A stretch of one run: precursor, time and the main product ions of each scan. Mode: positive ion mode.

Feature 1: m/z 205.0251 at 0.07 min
(84.960,100), (98.985,48), (102.970,23), (105.036,5), (116.998,34), (120.979,6),
(135.008,29), (138.966,7), (144.994,12), (153.017,9), (156.974,8), (163.003,18),
(172.967,4), (174.986,39), (179.001,7), (181.013,18), (184.970,10), (197.012,8)

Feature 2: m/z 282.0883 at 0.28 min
(85.029,13), (97.029,16), (119.020,16), (123.029,16), (127.038,24), (131.019,13),
(132.034,14), (138.036,17), (143.019,35), (144.034,12), (145.016,14), (147.039,13),
(149.030,13), (153.041,18), (155.018,44), (161.030,50), (167.019,17), (173.030,100),
(174.036,18), (175.028,12), (183.052,31), (185.030,52), (191.040,12), (192.056,25),
(203.041,50), (215.039,12), (221.052,25), (263.063,11)

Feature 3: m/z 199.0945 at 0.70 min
(96.997,9), (105.036,6), (106.992,7), (120.952,6), (125.003,18), (138.962,16),
(139.031,5), (139.964,7), (140.960,6), (156.975,40), (157.972,6), (158.970,30),
(170.968,5), (174.000,7), (174.982,100), (175.975,6), (175.996,5), (176.980,52),
(192.983,8), (194.994,18)

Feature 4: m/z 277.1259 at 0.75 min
(84.958,3), (158.927,3), (185.050,5), (189.043,8), (198.934,7), (203.059,8),
(205.037,3), (207.054,6), (209.070,3), (215.025,4), (215.059,6), (216.941,11),
(217.938,3), (219.055,4), (221.070,3), (233.071,4), (233.968,6), (234.953,100),
(235.951,10), (236.951,9), (247.012,5), (252.963,31), (253.963,4), (254.963,4),
(258.962,8), (259.116,27), (275.106,4), (277.125,4)

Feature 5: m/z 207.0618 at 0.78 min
(84.960,100), (91.053,6), (98.986,49), (102.970,21), (104.958,7), (105.035,10),
(116.997,34), (120.952,7), (135.008,16), (138.966,12), (138.996,8), (144.993,16),
(153.019,16), (156.975,34), (157.019,9), (158.978,5), (160.995,6), (163.002,17),
(174.985,93), (176.990,6), (179.000,9), (181.017,12), (184.971,33), (197.012,14)

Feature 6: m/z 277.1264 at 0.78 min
(84.961,3), (158.930,4), (173.050,3), (176.936,4), (185.048,5), (189.046,7),
(191.057,4), (198.930,7), (203.060,6), (207.053,6), (216.941,16), (219.055,3),
(222.943,3), (228.999,3), (233.071,4), (233.969,8), (234.952,100), (235.951,12),
(236.951,7), (248.936,3), (252.962,37), (254.961,4), (257.039,3), (258.964,5),
(259.116,33), (260.118,4), (275.113,8), (277.125,8)

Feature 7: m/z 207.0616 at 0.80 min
(84.960,100), (95.049,8), (98.987,50), (102.969,25), (104.958,6), (105.040,12),
(116.998,30), (120.979,7), (132.042,7), (135.007,21), (138.964,12), (138.993,7),
(144.993,20), (153.018,6), (156.975,33), (158.983,7), (163.005,20), (170.966,5),
(174.985,79), (175.985,7), (176.980,14), (184.970,33), (197.011,9), (201.005,6),
(202.978,5)

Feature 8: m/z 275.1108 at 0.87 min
(84.958,3), (158.928,5), (171.034,3), (176.939,4), (189.046,2), (194.949,3),
(198.930,9), (204.932,4), (205.039,4), (207.054,4), (216.942,12), (217.103,4),
(217.941,2), (230.928,3), (231.054,2), (231.082,3), (233.965,4), (234.952,100),
(235.954,12), (236.947,4), (248.942,5), (250.941,2), (252.962,32), (253.961,3),
(254.958,2), (258.962,5), (259.116,12), (275.110,24)

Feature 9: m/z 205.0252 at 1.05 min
(84.960,100), (98.987,53), (102.971,11), (105.035,11), (116.996,26), (120.980,6),
(135.008,24), (138.967,5), (140.984,7), (144.992,18), (153.017,15), (156.972,13),
(158.992,6), (163.003,24), (174.985,33), (181.011,12), (184.969,17), (197.012,15)

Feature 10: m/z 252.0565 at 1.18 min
(105.032,4), (139.039,8), (174.986,4), (182.993,3), (185.049,7), (191.003,3),
(197.010,4), (198.930,14), (201.008,4), (201.044,3), (203.062,5), (209.012,3),
(215.022,7), (216.943,20), (219.020,4), (227.020,3), (234.952,100), (235.950,9),
(236.948,3), (239.938,5), (248.944,7)

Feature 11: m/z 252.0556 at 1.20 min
(139.008,4), (139.040,10), (148.049,4), (151.041,4), (165.993,4), (174.982,4),
(183.035,6), (185.050,4), (197.013,6), (198.930,15), (203.059,14), (209.010,4),
(215.024,4), (216.942,13), (227.021,4), (229.039,7), (230.930,8), (234.951,100),
(235.951,16), (245.034,5), (247.047,9), (248.943,5)

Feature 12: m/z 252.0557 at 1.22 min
(110.974,4), (123.044,6), (135.007,4), (139.038,11), (147.035,4), (164.985,4),
(167.037,8), (174.986,7), (179.002,8), (185.049,12), (197.015,6), (198.933,13),
(203.058,12), (211.026,4), (215.025,9), (216.942,14), (217.940,4), (219.016,4),
(227.019,8), (229.039,8), (230.932,4), (231.051,4), (234.951,100), (235.953,16),
(236.952,4), (239.935,5), (247.050,6), (248.942,4)

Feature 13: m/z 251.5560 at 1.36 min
(84.957,3), (98.987,3), (105.029,3), (110.975,3), (128.987,3), (139.039,10),
(144.996,3), (147.025,3), (147.044,5), (163.001,3), (174.985,5), (175.028,3),
(179.002,3), (183.028,4), (191.025,3), (197.012,3), (198.930,8), (200.944,6),
(215.026,10), (216.942,12), (227.023,7), (234.952,100), (235.955,4), (245.034,3)

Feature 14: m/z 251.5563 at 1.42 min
(84.962,5), (98.976,4), (105.034,4), (110.973,3), (123.044,7), (135.008,4),
(139.038,21), (147.028,5), (174.985,4), (191.004,5), (197.012,5), (198.930,14),
(199.031,4), (200.947,6), (215.024,4), (216.939,23), (219.021,5), (227.023,8),
(234.952,100), (235.954,8), (236.953,4), (245.035,8)

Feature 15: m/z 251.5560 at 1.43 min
(84.959,3), (98.982,3), (105.034,3), (110.975,6), (116.995,3), (123.044,3),
(128.989,6), (139.038,11), (146.996,3), (147.047,3), (160.036,3), (165.036,3),
(174.988,5), (184.004,4), (198.927,7), (200.944,3), (202.012,3), (209.014,4),
(213.008,2), (215.021,3), (216.940,11), (217.940,3), (227.022,4), (234.952,100),
(235.952,8), (236.951,4), (239.937,3), (245.034,4)

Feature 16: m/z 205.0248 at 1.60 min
(84.959,100), (98.986,36), (102.970,23), (105.040,6), (116.998,29), (135.009,16),
(138.962,6), (144.993,14), (153.017,9), (156.977,8), (163.003,17), (174.985,39),
(179.008,5), (181.009,8), (183.952,5), (184.970,17), (197.012,9)

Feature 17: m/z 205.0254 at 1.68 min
(84.960,100), (91.054,6), (98.987,38), (102.970,21), (103.053,5), (105.034,10),
(116.997,25), (135.009,20), (138.963,5), (139.038,5), (144.993,29), (153.016,6),
(156.975,20), (160.994,5), (163.002,27), (166.971,4), (174.986,43), (179.002,4),
(181.014,11), (184.970,11), (197.013,8)

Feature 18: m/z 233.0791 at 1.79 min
(105.033,46), (116.997,30), (158.928,46), (161.015,27), (179.002,28), (181.013,32),
(198.928,75), (208.939,29), (212.920,37), (215.022,100), (216.943,90)

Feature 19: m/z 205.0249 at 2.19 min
(84.960,100), (98.986,50), (102.969,8), (105.034,12), (106.992,6), (116.997,33),
(120.954,7), (120.984,10), (135.008,21), (138.964,5), (144.992,21), (153.017,7),
(156.974,16), (158.993,6), (163.004,33), (174.984,38), (181.013,14), (184.971,15),
(197.011,8)

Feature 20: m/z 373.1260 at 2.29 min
(58.963,4), (84.961,4), (105.034,12), (149.060,100), (150.067,5), (219.054,5),
(298.983,4), (303.087,4), (354.886,17), (355.888,5), (370.884,5)

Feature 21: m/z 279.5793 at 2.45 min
(85.029,16), (98.976,44), (110.975,29), (115.978,13), (116.988,18), (125.059,34),
(128.985,30), (143.001,21), (146.997,26), (153.054,100), (154.060,43), (158.997,22),
(161.014,24), (167.072,30), (168.041,15), (169.050,36), (170.056,36), (177.006,13),
(183.065,20), (185.011,16), (185.081,71), (219.018,18), (235.952,16), (236.952,21),
(237.029,20), (247.015,15), (259.049,22), (277.057,19)

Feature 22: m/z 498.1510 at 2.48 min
(87.045,3), (133.050,3), (153.055,20), (154.060,5), (167.070,4), (170.058,8),
(185.081,100), (186.084,7), (194.057,4), (197.081,5), (206.057,3), (209.081,7),
(219.020,5), (227.093,9), (232.061,4), (237.028,4), (251.095,5), (251.124,3),
(259.065,7), (268.071,8), (281.102,3), (313.060,4), (317.084,14), (351.065,4),
(351.104,6), (403.089,6), (471.112,5), (498.153,4)

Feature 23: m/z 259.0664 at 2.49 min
(84.960,9), (98.976,18), (110.977,8), (123.078,8), (125.061,13), (139.041,6),
(153.056,19), (155.035,8), (165.004,9), (167.070,8), (169.048,8), (170.057,7),
(181.052,16), (184.075,6), (185.080,17), (198.929,14), (198.995,20), (200.991,16),
(216.941,12), (217.006,8), (230.928,7), (234.952,100), (236.949,9), (247.006,7),
(248.940,15), (252.960,31), (253.953,6), (254.959,8)

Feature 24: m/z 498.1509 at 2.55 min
(153.055,37), (154.059,13), (167.071,8), (170.054,10), (185.007,6), (185.082,100),
(192.037,12), (209.083,9), (227.095,11), (235.096,7), (241.141,13), (251.125,14),
(268.075,12), (272.186,8), (279.094,10), (281.134,6), (283.118,7), (283.155,10),
(295.091,7), (301.070,19), (313.099,7), (317.085,18), (323.058,17), (331.104,6),
(335.046,7), (368.884,7), (371.070,17), (471.111,10)

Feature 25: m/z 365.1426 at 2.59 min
(198.055,3), (207.052,2), (217.073,3), (231.997,3), (233.071,2), (250.005,4),
(251.078,2), (275.114,3), (279.087,3), (289.096,2), (303.111,4), (305.156,40),
(306.159,5), (307.164,2), (317.041,4), (321.125,3), (335.051,10), (347.168,12),
(353.060,9), (354.060,3), (363.164,100)

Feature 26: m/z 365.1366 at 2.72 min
(210.042,6), (215.059,8), (231.065,5), (233.068,11), (243.099,7), (261.067,9),
(300.895,7), (347.166,17), (365.138,100)

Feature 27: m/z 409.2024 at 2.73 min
(124.040,3), (336.919,2), (345.189,4), (347.169,5), (391.194,89), (392.195,17),
(393.197,3), (407.189,37), (409.203,100)

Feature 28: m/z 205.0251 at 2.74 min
(84.960,100), (98.986,55), (102.971,13), (105.034,8), (116.997,28), (120.981,5),
(135.008,21), (138.961,6), (144.992,16), (153.018,12), (156.976,16), (163.004,26),
(174.985,29), (181.014,8), (184.970,5), (197.008,6)

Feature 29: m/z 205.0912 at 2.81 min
(84.960,84), (98.986,40), (100.991,38), (102.968,9), (113.036,15), (116.997,21),
(119.001,37), (126.043,31), (135.008,18), (135.049,15), (137.013,34), (139.052,54),
(143.002,17), (144.991,13), (145.017,36), (148.058,27), (155.022,9), (156.975,11),
(161.066,63), (163.002,18), (163.028,100), (174.985,45), (181.013,12), (181.038,86),
(183.079,24), (184.969,12), (189.045,39), (205.092,11)

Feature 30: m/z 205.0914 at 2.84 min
(84.960,54), (98.987,42), (100.991,46), (102.970,14), (113.036,13), (116.995,20),
(119.001,67), (122.041,11), (126.044,38), (135.007,17), (135.050,13), (137.012,32),
(139.051,49), (143.002,12), (144.991,25), (145.017,62), (148.059,33), (155.022,10),
(156.973,11), (161.065,47), (163.005,31), (163.028,97), (174.987,43), (181.039,100),
(183.080,22), (184.969,11), (189.045,46), (205.090,14)

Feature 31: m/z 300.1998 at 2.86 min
(81.070,31), (84.078,11), (98.975,7), (99.044,21), (102.091,19), (105.036,7),
(115.040,23), (116.107,31), (123.116,34), (126.054,9), (143.096,43), (145.049,53),
(146.052,9), (151.041,6), (159.067,49), (160.069,8), (177.008,7), (181.049,12),
(202.108,100), (203.057,6), (215.061,8), (216.124,61), (217.128,9), (227.138,9),
(228.126,8), (245.148,25), (248.944,12), (266.954,10)

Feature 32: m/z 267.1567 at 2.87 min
(70.065,9), (84.959,39), (91.054,6), (98.986,16), (102.970,7), (112.086,10),
(116.997,13), (135.008,13), (138.061,7), (144.992,44), (145.063,7), (145.102,5),
(153.020,5), (157.065,5), (159.022,5), (159.080,11), (163.003,51), (179.001,5),
(181.015,15), (187.073,8), (197.012,8), (204.078,5), (215.019,13), (241.075,6),
(249.153,7), (265.108,9), (265.143,19), (267.157,100)

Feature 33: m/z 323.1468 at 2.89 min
(151.035,4), (181.046,4), (191.053,4), (211.066,4), (252.082,4), (265.106,5),
(305.142,14), (307.145,8), (321.134,8), (323.146,100)

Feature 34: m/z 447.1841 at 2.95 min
(195.035,3), (203.052,3), (213.043,23), (214.051,3), (231.055,66), (232.060,8),
(233.065,2), (235.074,2), (247.083,3), (249.065,100), (250.070,10), (267.076,5),
(271.110,4), (273.086,4), (285.131,10), (291.110,9), (387.134,40), (388.136,5),
(389.149,2), (447.186,19)

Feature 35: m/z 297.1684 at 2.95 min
(81.070,7), (84.081,5), (95.086,4), (99.045,7), (102.091,32), (115.039,6),
(123.117,15), (128.107,4), (145.049,15), (159.065,11), (175.027,8), (193.038,8),
(195.034,9), (202.108,33), (203.111,5), (213.044,40), (216.124,13), (231.054,100),
(233.968,4), (239.018,5), (249.065,59), (253.033,4), (258.961,6), (259.022,4),
(277.032,10), (295.045,7), (295.152,17), (297.168,31)

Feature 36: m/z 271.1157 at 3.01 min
(105.033,3), (107.086,4), (139.007,6), (141.022,5), (153.020,5), (157.018,9),
(159.034,4), (169.019,4), (171.035,9), (175.028,9), (177.023,6), (177.046,3),
(189.044,9), (193.038,17), (195.033,25), (205.040,4), (211.008,5), (213.044,59),
(214.049,3), (215.077,4), (215.129,10), (229.016,8), (231.055,100), (232.057,6),
(247.027,13), (249.066,40), (250.071,4), (271.114,9)

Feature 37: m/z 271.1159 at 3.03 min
(84.961,17), (97.029,7), (97.066,6), (149.097,6), (157.016,7), (167.033,6),
(169.016,6), (171.034,8), (174.988,8), (175.024,6), (177.019,7), (183.009,5),
(185.048,7), (191.024,5), (193.041,17), (195.031,16), (205.040,14), (213.045,39),
(215.055,9), (215.128,10), (217.074,13), (219.108,6), (229.073,7), (231.055,100),
(233.069,7), (245.070,7), (247.041,7), (249.065,38)

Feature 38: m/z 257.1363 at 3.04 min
(81.070,6), (98.986,10), (111.081,11), (116.992,9), (167.037,7), (169.057,5),
(175.030,6), (181.052,14), (187.063,9), (197.011,10), (197.048,11), (198.998,10),
(199.064,41), (201.049,5), (203.057,7), (205.074,9), (213.042,6), (215.059,24),
(216.942,8), (217.010,6), (217.076,100), (218.077,9), (230.929,5), (233.070,37),
(234.951,46), (235.086,68), (252.958,15), (257.136,15)

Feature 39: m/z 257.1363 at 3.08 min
(98.986,9), (105.033,5), (116.994,4), (151.020,4), (151.042,4), (153.019,4),
(158.929,4), (169.052,4), (181.054,12), (185.050,5), (187.063,12), (197.049,5),
(198.997,9), (199.064,44), (200.068,4), (203.062,8), (205.078,4), (215.024,6),
(215.059,27), (216.941,7), (217.075,100), (218.075,4), (233.070,29), (234.952,31),
(235.085,72), (248.943,4), (252.959,14), (257.138,5)

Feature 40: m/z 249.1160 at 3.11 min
(100.992,20), (119.001,22), (128.062,20), (129.070,40), (139.053,33), (141.070,19),
(144.057,17), (145.018,20), (145.065,19), (157.065,17), (158.071,19), (159.079,36),
(161.065,65), (161.097,16), (163.029,66), (170.073,21), (181.039,63), (183.078,29),
(187.075,22), (189.044,35), (203.070,25), (204.078,17), (205.091,26), (207.054,100),
(225.064,23), (227.106,53), (233.071,46), (249.117,69)

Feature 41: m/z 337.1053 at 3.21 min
(137.061,4), (158.929,5), (167.070,7), (181.052,11), (198.998,4), (214.918,5),
(215.026,6), (222.991,8), (229.077,5), (232.929,10), (233.971,7), (237.082,5),
(241.003,7), (250.941,13), (252.093,5), (258.963,29), (259.013,12), (268.089,5),
(271.084,5), (276.974,12), (277.102,6), (290.106,5), (294.920,5), (312.928,6),
(321.059,5), (335.152,20), (335.184,16), (337.106,100)

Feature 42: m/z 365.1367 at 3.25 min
(98.974,5), (110.974,6), (137.060,7), (151.040,8), (167.071,34), (168.078,6),
(169.079,7), (181.049,28), (193.032,7), (207.063,7), (213.084,6), (219.101,6),
(229.074,6), (231.088,7), (233.074,5), (237.026,7), (247.086,22), (249.111,12),
(251.085,11), (275.079,15), (293.091,6), (305.133,7), (347.179,5), (349.169,11),
(349.198,15), (363.137,8), (363.170,7), (365.137,100)

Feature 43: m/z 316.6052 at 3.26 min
(98.975,20), (105.033,40), (110.975,14), (116.985,8), (128.986,14), (134.996,9),
(146.997,12), (149.060,100), (150.061,12), (151.040,7), (159.081,16), (167.070,24),
(181.049,32), (181.085,7), (187.076,17), (189.092,11), (204.077,7), (211.064,7),
(214.015,7), (219.100,11), (229.038,9), (229.075,20), (231.094,16), (232.024,7),
(247.051,6), (247.086,45), (249.112,27), (275.080,10)

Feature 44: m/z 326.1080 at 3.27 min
(98.978,41), (110.975,39), (125.062,23), (140.047,22), (141.051,21), (145.050,25),
(146.998,21), (155.034,45), (155.108,33), (159.081,48), (167.071,58), (170.057,100),
(181.051,100), (182.056,22), (187.076,36), (202.106,25), (231.096,30), (232.031,35),
(233.070,26), (247.086,30), (249.111,85), (251.081,22), (265.138,27), (267.157,61),
(275.084,23), (277.093,28), (323.146,23), (324.148,42)

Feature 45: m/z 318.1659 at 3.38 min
(98.977,8), (105.034,27), (145.017,14), (149.059,36), (150.061,23), (151.072,9),
(153.055,11), (163.028,17), (174.073,11), (181.049,100), (182.052,10), (201.009,9),
(207.055,31), (208.058,14), (219.017,16), (233.071,27), (234.073,11), (237.031,25),
(245.069,23), (246.039,8), (251.080,24), (252.089,10), (261.050,8), (263.076,12),
(277.095,17), (278.101,12), (315.658,29), (316.159,25)

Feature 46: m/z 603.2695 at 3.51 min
(227.059,7), (245.070,26), (246.074,3), (263.081,54), (264.084,6), (281.091,4),
(415.165,100), (416.168,22), (417.169,4), (433.175,5)

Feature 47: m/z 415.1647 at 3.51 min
(189.044,4), (209.049,5), (227.060,30), (228.064,3), (245.070,89), (246.074,10),
(263.081,100), (264.084,10), (281.092,6), (415.166,8)

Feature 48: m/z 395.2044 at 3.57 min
(87.044,2), (137.060,1), (151.041,2), (159.083,2), (181.051,2), (215.071,2),
(215.091,2), (227.064,1), (231.089,1), (241.074,1), (245.073,2), (249.096,1),
(250.940,2), (263.087,1), (285.097,1), (337.107,7), (347.033,2), (375.177,3),
(376.210,2), (377.200,2), (393.190,13), (395.206,100)

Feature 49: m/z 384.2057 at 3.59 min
(89.060,7), (107.050,2), (133.087,6), (161.062,2), (163.027,3), (177.113,3),
(181.041,2), (189.042,4), (196.088,2), (207.056,4), (218.100,2), (233.071,4),
(249.101,2), (251.081,6), (257.105,2), (277.096,5), (283.087,2), (301.096,2),
(319.085,2), (319.104,2), (321.129,3), (347.074,2), (359.685,3), (365.194,2),
(381.196,6), (381.698,16), (382.200,8), (384.205,100)

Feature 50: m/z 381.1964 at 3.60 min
(89.060,11), (107.049,7), (133.085,9), (161.064,8), (163.029,7), (174.074,6),
(183.079,6), (196.084,6), (207.054,17), (218.100,11), (225.065,6), (233.069,11),
(240.113,7), (251.080,29), (257.110,7), (262.125,6), (277.095,18), (283.089,6),
(301.097,9), (319.079,5), (321.124,8), (347.077,6), (359.183,25), (359.681,6),
(365.153,6), (379.172,12), (379.208,15), (381.196,100)

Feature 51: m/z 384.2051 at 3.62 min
(133.087,13), (178.121,17), (181.052,24), (205.132,100), (207.058,10), (219.151,9),
(229.077,10), (231.089,10), (237.160,18), (239.094,13), (247.087,10), (257.105,36),
(273.100,14), (275.116,9), (276.116,10), (283.083,19), (301.098,43), (303.084,12),
(319.108,24), (321.095,12), (337.090,9), (347.079,19), (365.196,15), (381.193,12),
(381.225,15), (382.197,21), (382.232,24), (384.203,39)

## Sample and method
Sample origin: Homo sapiens
Acquired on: impact
Study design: Untargeted LC-MS/MS metabolomics of human urine and stool samples from people with type 1 diabetes and non-diabetic controls, with normal or overweight status. The design supports comparing disease groups and body-weight groups.
Sample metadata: method: C18 RP-UHPLC, positive mode, Bruker Maxis Impact
Study: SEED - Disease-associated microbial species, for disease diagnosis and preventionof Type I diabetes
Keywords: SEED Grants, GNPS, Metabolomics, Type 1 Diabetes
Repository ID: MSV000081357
